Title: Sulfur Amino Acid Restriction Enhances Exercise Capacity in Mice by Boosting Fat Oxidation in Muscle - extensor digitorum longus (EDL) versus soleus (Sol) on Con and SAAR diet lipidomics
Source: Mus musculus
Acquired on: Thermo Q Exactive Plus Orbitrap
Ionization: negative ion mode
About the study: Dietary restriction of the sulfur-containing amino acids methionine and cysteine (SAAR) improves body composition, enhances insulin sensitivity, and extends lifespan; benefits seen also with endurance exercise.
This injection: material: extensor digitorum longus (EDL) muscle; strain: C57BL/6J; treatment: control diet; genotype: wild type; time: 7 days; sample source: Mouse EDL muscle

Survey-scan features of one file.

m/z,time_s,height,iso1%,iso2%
421.209,364,8.5e4,-,-
313.145,365,6.5e5,20,-
729.356,365,6.3e5,39,-
473.987,365,1.8e5,-,-
475.984,365,1.6e5,-,-
303.161,365,1.3e5,-,-
877.430,365,1.3e5,-,-
365.138,365,1.1e5,-,-
443.170,365,8.8e4,-,-
691.295,367,3.0e5,-,-
235.098,367,2.8e5,-,-
201.150,367,2.7e5,-,-
619.254,367,1.8e5,-,-
399.160,367,1.2e5,-,-
765.331,367,1.1e5,-,-
457.149,368,1.4e5,-,-
383.129,368,1.1e5,-,-
573.233,368,1.1e5,-,-
287.150,368,1.1e5,-,-
293.140,368,9.3e4,-,-
570.241,370,2.5e5,-,-
449.204,370,2.4e5,-,-
545.219,370,2.1e5,-,-
644.278,370,1.9e5,-,-
544.225,370,1.7e5,-,-
718.315,370,1.1e5,-,-
618.262,371,1.4e5,-,-
497.182,371,1.0e5,-,-
309.135,371,8.7e4,-,-
472.204,372,1.3e5,-,-
817.409,372,1.1e5,-,-
669.335,374,7.4e5,34,-
743.372,374,3.1e5,-,-
705.312,374,2.5e5,-,-
508.249,374,2.4e5,-,-
439.175,374,1.7e5,-,-
577.247,374,1.1e5,-,-
490.018,375,4.7e5,-,-
411.180,375,2.6e5,-,-
553.245,375,1.3e5,-,-
466.193,375,1.1e5,-,-
403.198,377,7.8e5,21,-
631.276,377,6.9e5,33,30
492.015,377,4.2e5,-,-
415.198,377,3.2e5,-,-
451.256,377,2.5e5,-,-
799.398,377,2.3e5,-,-
496.204,377,1.9e5,-,-
493.230,378,8.4e5,18,-
651.324,378,8.2e5,35,-
584.257,378,5.6e5,-,-
510.219,378,5.4e5,-,-
725.361,378,4.5e5,37,-
555.222,378,4.3e5,-,-
629.259,378,2.9e5,-,-
501.212,378,2.3e5,-,-
471.164,378,2.2e5,-,-
453.170,378,2.1e5,-,-
513.211,378,2.1e5,-,-
621.275,378,2.0e5,-,-
485.180,378,1.9e5,-,-
391.199,378,1.8e5,-,-
584.300,378,1.7e5,-,-
470.189,378,1.6e5,-,-
525.291,378,1.6e5,-,-
353.161,378,1.5e5,-,-
545.238,379,6.9e5,22,47
727.377,379,5.7e5,34,-
445.209,379,5.0e5,-,-
341.161,379,3.4e5,-,-
572.257,379,2.8e5,-,-
801.413,379,2.5e5,-,-
609.277,379,2.1e5,-,-
541.207,379,1.7e5,-,-
619.275,379,1.7e5,-,-
689.318,381,4.2e5,-,-
481.185,381,3.7e5,-,-
640.284,381,3.3e5,-,-
389.197,381,2.8e5,-,-
540.230,381,2.1e5,-,-
506.270,382,4.2e5,-,-
687.301,382,4.1e5,45,-
475.220,382,3.6e5,-,-
345.156,382,3.5e5,-,-
411.161,382,3.3e5,-,-
469.204,382,2.8e5,-,-
471.183,382,2.5e5,-,-
435.187,382,2.3e5,-,-
691.317,382,2.0e5,-,-
441.214,382,2.0e5,-,-
497.217,382,1.9e5,-,-
409.164,384,8.3e5,-,-
615.282,384,7.5e5,31,30
467.206,384,7.4e5,-,-
427.234,384,5.5e5,-,-
359.172,384,4.7e5,-,-
491.215,384,4.4e5,-,-
529.242,384,3.2e5,-,-
462.244,384,1.9e5,-,-
541.243,385,7.4e5,37,37
